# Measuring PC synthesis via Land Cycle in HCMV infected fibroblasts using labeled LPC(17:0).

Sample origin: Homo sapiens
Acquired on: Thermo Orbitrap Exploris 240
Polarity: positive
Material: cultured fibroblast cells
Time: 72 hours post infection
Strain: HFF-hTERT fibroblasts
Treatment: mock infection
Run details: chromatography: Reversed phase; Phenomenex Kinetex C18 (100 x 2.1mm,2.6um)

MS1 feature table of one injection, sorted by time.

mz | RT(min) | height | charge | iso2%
758.5403 | 6.49 | 2.6e5 | - | -
768.4764 | 6.49 | 2.2e5 | 1 | -
887.4995 | 6.49 | 2.1e5 | - | -
432.4047 | 6.49 | 1.8e5 | - | -
813.4968 | 6.49 | 1.8e5 | 1 | -
516.4984 | 6.49 | 1.6e5 | - | -
578.4991 | 6.49 | 1.5e5 | - | -
421.3651 | 6.49 | 1.3e5 | - | -
881.4817 | 6.49 | 1.2e5 | - | -
624.5194 | 6.49 | 1.2e5 | - | -
422.2174 | 6.49 | 1.2e5 | - | -
962.6673 | 6.49 | 8.1e4 | - | -
209.1898 | 6.49 | 6.8e4 | - | -
437.3601 | 6.50 | 4.9e5 | 1 | -
876.6681 | 6.50 | 3.2e5 | 1 | -
624.2363 | 6.50 | 2.5e5 | - | -
708.5545 | 6.50 | 2.5e5 | - | -
736.5486 | 6.50 | 2.5e5 | 1 | -
832.2403 | 6.50 | 2.4e5 | - | -
895.5311 | 6.50 | 2.3e5 | - | -
818.5768 | 6.50 | 1.5e5 | - | -
736.5819 | 6.50 | 1.2e5 | - | -
299.0617 | 6.50 | 1.1e5 | - | -
517.4464 | 6.50 | 9.6e4 | - | -
591.4593 | 6.50 | 9.4e4 | - | -
793.5329 | 6.50 | 7.3e4 | - | -
589.5187 | 6.51 | 2.2e5 | 1 | -
761.2203 | 6.51 | 1.7e5 | - | -
873.5479 | 6.51 | 1.6e5 | - | -
791.5290 | 6.51 | 1.4e5 | - | -
863.5553 | 6.51 | 1.3e5 | - | -
892.5827 | 6.51 | 1.3e5 | - | -
483.2716 | 6.51 | 1.2e5 | - | -
674.5069 | 6.51 | 6.1e4 | - | -
866.5752 | 6.52 | 4.2e5 | 1 | -
640.5872 | 6.52 | 2.3e5 | - | -
871.5310 | 6.52 | 2.2e5 | 1 | -
535.3968 | 6.52 | 1.4e5 | - | -
660.4938 | 6.52 | 1.2e5 | - | -
1048.6754 | 6.53 | 8.1e5 | 1 | 31
366.3731 | 6.53 | 6.6e5 | 1 | -
871.6307 | 6.53 | 3.1e5 | 1 | -
760.5465 | 6.53 | 2.2e5 | - | -
521.4564 | 6.53 | 2.2e5 | - | -
641.5907 | 6.53 | 1.9e5 | - | -
377.2152 | 6.53 | 1.6e5 | - | -
782.5340 | 6.53 | 1.6e5 | 1 | -
651.5345 | 6.53 | 1.5e5 | - | -
843.5970 | 6.53 | 1.5e5 | - | -
699.5411 | 6.54 | 7.5e5 | 1 | -
928.5900 | 6.54 | 7.1e5 | 1 | 22
735.5001 | 6.54 | 5.8e5 | - | -
890.5752 | 6.54 | 5.4e5 | 1 | -
750.5045 | 6.54 | 5.0e5 | 1 | -
782.4946 | 6.54 | 4.5e5 | - | -
933.5464 | 6.54 | 4.3e5 | 1 | -
613.5185 | 6.54 | 2.1e5 | - | -
680.5681 | 6.54 | 1.7e5 | - | -
785.5145 | 6.54 | 1.5e5 | - | -
568.4567 | 6.54 | 1.4e5 | - | -
814.5952 | 6.54 | 1.1e5 | - | -
809.5147 | 6.55 | 3.4e5 | - | -
240.2686 | 6.55 | 3.3e5 | - | -
963.7464 | 6.55 | 1.9e5 | 1 | -
770.5316 | 6.55 | 1.9e5 | - | -
425.3627 | 6.55 | 1.9e5 | - | -
526.3164 | 6.55 | 1.9e5 | - | -
741.5260 | 6.55 | 1.5e5 | - | -
833.2413 | 6.55 | 1.5e5 | - | -
800.5189 | 6.55 | 1.4e5 | - | -
480.4054 | 6.55 | 1.2e5 | - | -
806.4942 | 6.55 | 1.1e5 | - | -
463.3778 | 6.56 | 4.8e5 | 1 | -
798.5638 | 6.56 | 4.0e5 | 1 | -
831.6946 | 6.56 | 3.2e5 | 1 | -
788.4740 | 6.56 | 2.8e5 | 1 | -
757.4821 | 6.56 | 2.5e5 | - | -
806.5554 | 6.56 | 2.4e5 | - | -
842.5902 | 6.56 | 2.3e5 | - | -
784.4630 | 6.56 | 2.1e5 | - | -
568.3633 | 6.56 | 1.7e5 | - | -
830.6259 | 6.56 | 1.4e5 | - | -
757.5379 | 6.57 | 6.4e5 | - | -
738.5038 | 6.57 | 3.9e5 | - | -
924.2691 | 6.57 | 3.1e5 | - | -
445.3676 | 6.57 | 2.9e5 | - | -
655.6350 | 6.57 | 2.6e5 | 1 | -
811.4822 | 6.57 | 2.6e5 | - | -
834.2390 | 6.57 | 1.8e5 | - | -
764.5772 | 6.57 | 1.8e5 | - | -
520.4209 | 6.57 | 1.6e5 | - | -
760.5122 | 6.58 | 9.6e5 | - | -
536.5037 | 6.58 | 7.2e5 | 1 | -
741.5512 | 6.58 | 7.1e5 | - | -
795.4954 | 6.58 | 4.1e5 | - | -
762.5638 | 6.58 | 3.7e5 | 1 | -
1255.7878 | 6.58 | 2.5e5 | - | -
727.0061 | 6.58 | 2.5e5 | - | -
783.4978 | 6.58 | 2.3e5 | - | -
742.4813 | 6.58 | 2.2e5 | - | -
811.5310 | 6.58 | 2.1e5 | - | -
1277.7722 | 6.59 | 2.9e5 | - | -
1038.6934 | 6.59 | 2.6e5 | - | -
576.4973 | 6.59 | 2.1e5 | - | -
671.6020 | 6.59 | 2.0e5 | - | -
437.2728 | 6.59 | 1.8e5 | - | -
906.5159 | 6.59 | 1.5e5 | - | -
650.5106 | 6.59 | 1.4e5 | - | -
823.5461 | 6.60 | 3.4e5 | - | -
786.5998 | 6.60 | 2.0e5 | - | -
861.5480 | 6.61 | 9.0e5 | 1 | -
734.5695 | 6.61 | 4.4e5 | 1 | -
881.5131 | 6.61 | 3.6e5 | 1 | -
554.5139 | 6.61 | 1.6e5 | - | -
469.3653 | 6.62 | 3.3e5 | - | -
938.6688 | 6.62 | 3.1e5 | - | -
209.1173 | 6.62 | 3.0e5 | - | -
359.2048 | 6.62 | 1.8e5 | - | -
548.5035 | 6.63 | 7.6e5 | 1 | -
818.5899 | 6.63 | 6.1e5 | 1 | -
732.4547 | 6.63 | 5.9e5 | 1 | -
484.2691 | 6.63 | 3.6e5 | - | -
829.6790 | 6.63 | 2.7e5 | - | -
758.4737 | 6.63 | 1.9e5 | - | -
419.2619 | 6.63 | 1.4e5 | - | -
422.2170 | 6.63 | 1.1e5 | - | -
547.4717 | 6.64 | 4.6e5 | - | -
1418.0215 | 6.64 | 2.7e5 | - | -
770.4957 | 6.64 | 2.4e5 | - | -
824.5486 | 6.64 | 1.9e5 | - | -
736.4899 | 6.65 | 8.9e5 | 1 | -
761.5156 | 6.65 | 5.2e5 | - | -
441.2248 | 6.65 | 2.9e5 | - | -
789.6109 | 6.65 | 2.1e5 | - | -
381.1673 | 6.65 | 1.9e5 | - | -
738.5485 | 6.66 | 6.8e5 | - | -
753.0221 | 6.66 | 4.7e5 | - | -
776.5206 | 6.66 | 4.6e5 | - | -
548.4675 | 6.66 | 4.4e5 | - | -
698.5567 | 6.66 | 3.2e5 | - | -
740.0138 | 6.66 | 3.0e5 | - | -
404.2068 | 6.66 | 2.7e5 | - | -
734.5483 | 6.67 | 7.4e5 | - | -
447.3469 | 6.67 | 5.5e5 | 1 | -
512.5035 | 6.67 | 4.4e5 | - | -
716.5670 | 6.67 | 4.3e5 | 1 | -
1209.7827 | 6.67 | 4.3e5 | - | -
767.5418 | 6.67 | 3.8e5 | - | -
670.5980 | 6.67 | 3.3e5 | - | -
1434.0562 | 6.67 | 3.1e5 | - | -
734.4718 | 6.67 | 2.8e5 | - | -
810.4782 | 6.67 | 2.6e5 | - | -
1231.7648 | 6.67 | 1.9e5 | - | -
834.5280 | 6.68 | 3.9e5 | - | -
748.5125 | 6.68 | 3.2e5 | - | -
837.4978 | 6.68 | 2.8e5 | - | -
931.5276 | 6.69 | 4.5e5 | 1 | -
449.1150 | 6.69 | 3.2e5 | - | -
828.6107 | 6.69 | 3.1e5 | - | -
520.3633 | 6.69 | 2.5e5 | - | -
343.0145 | 6.70 | 6.6e5 | - | -
907.5290 | 6.70 | 6.3e5 | - | -
342.9971 | 6.70 | 6.1e5 | - | -
225.0429 | 6.70 | 5.3e5 | - | -
489.1461 | 6.70 | 5.2e5 | - | -
324.9865 | 6.70 | 4.8e5 | - | -
864.6406 | 6.70 | 3.8e5 | - | -
772.5471 | 6.70 | 2.5e5 | - | -
830.6823 | 6.70 | 1.9e5 | - | -
1235.7986 | 6.71 | 8.9e5 | 1 | -
371.0648 | 6.71 | 8.6e5 | - | -
466.1394 | 6.71 | 8.5e5 | - | -
964.6850 | 6.71 | 3.9e5 | - | -
611.1845 | 6.71 | 3.7e5 | - | -
227.0222 | 6.71 | 3.3e5 | - | -
1257.7836 | 6.71 | 3.2e5 | - | -
536.1657 | 6.71 | 2.9e5 | - | -
357.0492 | 6.71 | 2.6e5 | - | -
676.5265 | 6.71 | 2.3e5 | - | -
687.2013 | 6.71 | 2.2e5 | - | -
784.4878 | 6.73 | 6.5e5 | - | -
433.0825 | 6.73 | 5.8e5 | - | -
447.0988 | 6.73 | 4.6e5 | - | -
355.0700 | 6.73 | 4.2e5 | - | -
226.2529 | 6.73 | 3.2e5 | - | -
638.6560 | 6.73 | 2.3e5 | - | -
808.5118 | 6.74 | 5.9e5 | - | -
933.5453 | 6.74 | 5.6e5 | 1 | -
715.5746 | 6.74 | 5.6e5 | - | -
736.5839 | 6.74 | 2.9e5 | - | -
632.5281 | 6.75 | 6.5e5 | - | -
1460.0681 | 6.75 | 6.0e5 | 1 | -
786.5273 | 6.75 | 5.5e5 | - | -
686.2015 | 6.76 | 5.3e5 | - | -
739.0393 | 6.76 | 4.0e5 | - | -
398.3354 | 6.76 | 3.0e5 | - | -
1421.1062 | 6.77 | 8.5e5 | 1 | -
760.2201 | 6.77 | 5.2e5 | - | -
988.6859 | 6.77 | 4.4e5 | - | -
664.5269 | 6.78 | 8.2e5 | 1 | -
743.5856 | 6.78 | 4.9e5 | - | -
612.1824 | 6.78 | 2.9e5 | - | -
787.5277 | 6.79 | 7.9e5 | - | -
1077.3436 | 6.79 | 6.4e5 | - | -
760.4878 | 6.80 | 8.1e5 | 1 | -
792.5537 | 6.80 | 6.5e5 | - | -
723.0494 | 6.80 | 6.5e5 | - | -
1428.1258 | 6.80 | 5.8e5 | - | -
800.5809 | 6.80 | 5.4e5 | - | -
1441.0719 | 6.80 | 4.7e5 | - | -
1074.6908 | 6.81 | 5.3e5 | - | -
520.5090 | 6.81 | 4.3e5 | - | -
875.5646 | 6.83 | 5.0e5 | - | -
737.4928 | 6.83 | 3.1e5 | - | -
897.5460 | 6.84 | 6.4e5 | 1 | -
918.6065 | 6.84 | 5.8e5 | - | -
820.5072 | 6.84 | 3.0e5 | - | -
1283.7977 | 6.85 | 5.9e5 | 1 | -
636.4959 | 6.85 | 3.8e5 | - | -
653.5511 | 6.85 | 3.5e5 | - | -
802.5361 | 6.86 | 6.9e5 | 1 | -
736.4888 | 6.86 | 6.7e5 | - | -
572.4884 | 6.86 | 6.0e5 | - | -
734.4962 | 6.86 | 5.8e5 | - | -
935.5618 | 6.86 | 5.4e5 | - | -
418.2588 | 6.86 | 4.4e5 | - | -
688.5276 | 6.86 | 4.4e5 | - | -
750.5069 | 6.86 | 3.8e5 | - | -
559.4760 | 6.86 | 3.8e5 | - | -
691.5469 | 6.86 | 3.8e5 | - | -
913.5766 | 6.86 | 3.4e5 | - | -
1436.0701 | 6.86 | 3.2e5 | - | -
686.4726 | 6.86 | 2.8e5 | - | -
484.2695 | 6.86 | 2.8e5 | - | -
810.5991 | 6.87 | 3.3e5 | - | -
520.3630 | 6.87 | 2.5e5 | - | -
727.0385 | 6.88 | 5.5e5 | 2 | -
209.1174 | 6.88 | 2.8e5 | - | -
835.5292 | 6.88 | 2.8e5 | - | -
643.5709 | 6.88 | 2.6e5 | - | -
766.5960 | 6.89 | 6.9e5 | - | -
724.4890 | 6.89 | 3.6e5 | - | -
718.0287 | 6.89 | 2.4e5 | - | -
727.5101 | 6.90 | 4.8e5 | - | -
729.0225 | 6.90 | 4.5e5 | - | -
772.5473 | 6.90 | 4.3e5 | - | -
611.6078 | 6.90 | 3.3e5 | - | -
1412.0679 | 6.91 | 8.6e5 | 1 | -
532.4703 | 6.91 | 5.7e5 | - | -
813.4991 | 6.91 | 3.6e5 | - | -
752.5737 | 6.91 | 3.3e5 | - | -
285.2982 | 6.91 | 2.3e5 | - | -
804.6099 | 6.92 | 6.0e5 | - | -
717.5288 | 6.92 | 4.8e5 | - | -
767.5382 | 6.93 | 8.3e5 | - | -
690.5438 | 6.93 | 6.8e5 | - | -
834.5262 | 6.93 | 6.1e5 | - | -
1249.8150 | 6.94 | 9.4e5 | - | -
685.2038 | 6.94 | 7.3e5 | - | -
828.5509 | 6.94 | 4.7e5 | - | -
1414.0762 | 6.94 | 4.1e5 | - | -
830.5698 | 6.95 | 7.7e5 | 1 | -
1462.0827 | 6.95 | 7.2e5 | 1 | -
908.6135 | 6.95 | 5.0e5 | - | -
642.5665 | 6.96 | 8.4e5 | - | -
668.6180 | 6.96 | 4.2e5 | - | -
678.5429 | 6.97 | 8.6e5 | - | -
714.5439 | 6.97 | 5.9e5 | - | -
716.5557 | 6.98 | 5.6e5 | - | -
1486.0816 | 6.99 | 8.6e5 | 1 | -
1120.3069 | 6.99 | 6.3e5 | 2 | -
1380.0079 | 7.00 | 7.5e5 | - | -
1514.1172 | 7.03 | 6.5e5 | - | -
376.2118 | 7.04 | 7.2e5 | - | -
792.6098 | 7.04 | 6.6e5 | - | -
686.1996 | 7.04 | 6.0e5 | - | -
887.5610 | 7.05 | 8.9e5 | - | -
1477.0987 | 7.06 | 5.8e5 | - | -
1488.8921 | 7.07 | 6.1e5 | 1 | -
1606.0998 | 7.08 | 8.0e5 | - | -
436.2691 | 7.08 | 6.2e5 | - | -
729.5259 | 7.10 | 8.9e5 | - | -
392.2877 | 7.10 | 5.5e5 | - | -
358.2013 | 7.13 | 9.3e5 | - | -
1522.0847 | 7.13 | 8.9e5 | 1 | -
1456.0379 | 7.13 | 8.7e5 | - | -
554.5143 | 7.14 | 7.9e5 | - | -
933.6250 | 7.14 | 7.1e5 | - | -
484.2694 | 7.14 | 5.9e5 | - | -
425.3628 | 7.14 | 5.5e5 | - | -
531.4444 | 7.14 | 5.1e5 | - | -
704.5568 | 7.15 | 9.5e5 | - | -
1472.0682 | 7.15 | 7.1e5 | 1 | -
1457.0393 | 7.16 | 9.5e5 | - | -
759.2228 | 7.17 | 9.3e5 | - | -
1280.8578 | 7.17 | 9.1e5 | - | -
632.5691 | 7.18 | 9.5e5 | - | -
394.2224 | 7.18 | 8.5e5 | - | -
764.5584 | 7.18 | 8.2e5 | - | -
913.5762 | 7.19 | 9.1e5 | - | -
810.5274 | 7.19 | 7.4e5 | - | -
848.5393 | 7.19 | 6.8e5 | - | -
796.5260 | 7.20 | 8.1e5 | - | -
714.5424 | 7.20 | 7.9e5 | - | -
781.0531 | 7.20 | 6.0e5 | - | -
1548.1041 | 7.21 | 7.8e5 | - | -
1531.0725 | 7.22 | 5.0e5 | - | -
257.2669 | 7.22 | 4.9e5 | - | -
726.5053 | 7.23 | 6.8e5 | - | -
1358.8343 | 7.24 | 4.8e5 | - | -
1336.8551 | 7.24 | 4.5e5 | - | -
1080.7417 | 7.25 | 5.2e5 | - | -
854.5673 | 7.25 | 5.0e5 | - | -
550.6284 | 7.25 | 4.9e5 | - | -
338.3418 | 7.25 | 4.3e5 | - | -
493.4082 | 7.25 | 3.5e5 | - | -
1462.0851 | 7.25 | 3.1e5 | - | -
1512.0999 | 7.26 | 7.3e5 | 1 | -
1580.0996 | 7.26 | 6.3e5 | 1 | -
1289.8447 | 7.26 | 5.9e5 | - | -
1488.0984 | 7.26 | 3.8e5 | - | -
415.0366 | 7.27 | 8.5e5 | - | -
540.5350 | 7.27 | 7.4e5 | - | -
1554.0686 | 7.27 | 5.4e5 | 1 | -
867.6578 | 7.27 | 5.2e5 | - | -
606.5534 | 7.27 | 4.5e5 | - | -
678.5061 | 7.27 | 3.5e5 | - | -
492.4045 | 7.28 | 8.4e5 | - | -
281.0511 | 7.28 | 7.1e5 | - | -
625.5184 | 7.28 | 6.5e5 | - | -
478.3162 | 7.28 | 4.8e5 | - | -
1509.0775 | 7.28 | 4.5e5 | - | -
1501.1003 | 7.28 | 3.8e5 | - | -
611.1845 | 7.28 | 3.2e5 | - | -
750.5829 | 7.29 | 9.0e5 | - | -
841.5782 | 7.29 | 6.2e5 | - | -
1578.0707 | 7.29 | 5.4e5 | - | -
728.6036 | 7.29 | 4.5e5 | - | -
891.6804 | 7.29 | 4.4e5 | - | -
728.5598 | 7.29 | 2.9e5 | - | -
696.4940 | 7.30 | 7.6e5 | - | -
209.1173 | 7.30 | 3.6e5 | - | -
1602.0851 | 7.30 | 3.1e5 | - | -
834.5247 | 7.31 | 7.5e5 | - | -
699.5150 | 7.31 | 4.7e5 | - | -
754.5909 | 7.32 | 6.8e5 | - | -
804.6116 | 7.32 | 6.5e5 | - | -
1251.8300 | 7.33 | 7.1e5 | 1 | -
788.5966 | 7.33 | 4.7e5 | - | -
399.3373 | 7.33 | 4.0e5 | - | -
629.5541 | 7.34 | 7.7e5 | 1 | -
285.2980 | 7.34 | 3.1e5 | - | -
1106.7557 | 7.35 | 8.9e5 | 1 | -
1128.7375 | 7.35 | 5.8e5 | - | -
1522.0921 | 7.35 | 4.6e5 | - | -
752.5812 | 7.35 | 2.9e5 | - | -
1277.8459 | 7.36 | 6.1e5 | - | -
835.5275 | 7.36 | 4.9e5 | - | -
714.5052 | 7.36 | 4.4e5 | - | -
556.5295 | 7.36 | 3.0e5 | - | -
614.5350 | 7.37 | 8.6e5 | 1 | -
541.4459 | 7.37 | 5.0e5 | - | -
779.5419 | 7.37 | 3.9e5 | - | -
425.3623 | 7.38 | 8.6e5 | - | -
824.5396 | 7.38 | 8.1e5 | - | -
1538.0806 | 7.38 | 6.8e5 | - | -
1504.0674 | 7.41 | 4.1e5 | - | -
625.6232 | 7.43 | 9.4e5 | - | -
1294.0637 | 7.43 | 8.3e5 | - | -
807.6382 | 7.43 | 7.5e5 | - | -
583.5080 | 7.43 | 4.9e5 | - | -
1466.0553 | 7.44 | 9.3e5 | - | -
1306.0804 | 7.44 | 9.3e5 | - | -
721.5825 | 7.45 | 7.3e5 | - | -
746.5964 | 7.46 | 9.2e5 | - | -
841.5794 | 7.46 | 5.7e5 | - | -
817.5786 | 7.47 | 8.9e5 | - | -
766.5416 | 7.47 | 7.8e5 | - | -
760.2218 | 7.47 | 7.1e5 | - | -
850.5530 | 7.49 | 8.3e5 | - | -
1508.1635 | 7.52 | 8.5e5 | - | -
1462.0852 | 7.53 | 8.8e5 | 1 | -
829.6786 | 7.53 | 7.7e5 | - | -
484.2691 | 7.59 | 4.8e5 | - | -
1597.1980 | 7.60 | 7.6e5 | - | -
546.5241 | 7.60 | 7.5e5 | - | -
1519.1544 | 7.61 | 6.2e5 | - | -
556.4936 | 7.62 | 8.1e5 | - | -
798.0940 | 7.62 | 7.9e5 | - | -
830.6387 | 7.62 | 7.5e5 | - | -
714.5429 | 7.62 | 6.4e5 | - | -
1558.0985 | 7.63 | 9.6e5 | 1 | -
785.0853 | 7.63 | 7.4e5 | - | -
771.6366 | 7.63 | 6.8e5 | - | -
869.6736 | 7.63 | 5.9e5 | - | -
587.5070 | 7.63 | 5.4e5 | - | -
796.0771 | 7.63 | 4.9e5 | - | -
627.5350 | 7.65 | 7.5e5 | - | -
856.5840 | 7.65 | 5.3e5 | - | -
825.5592 | 7.65 | 5.1e5 | - | -
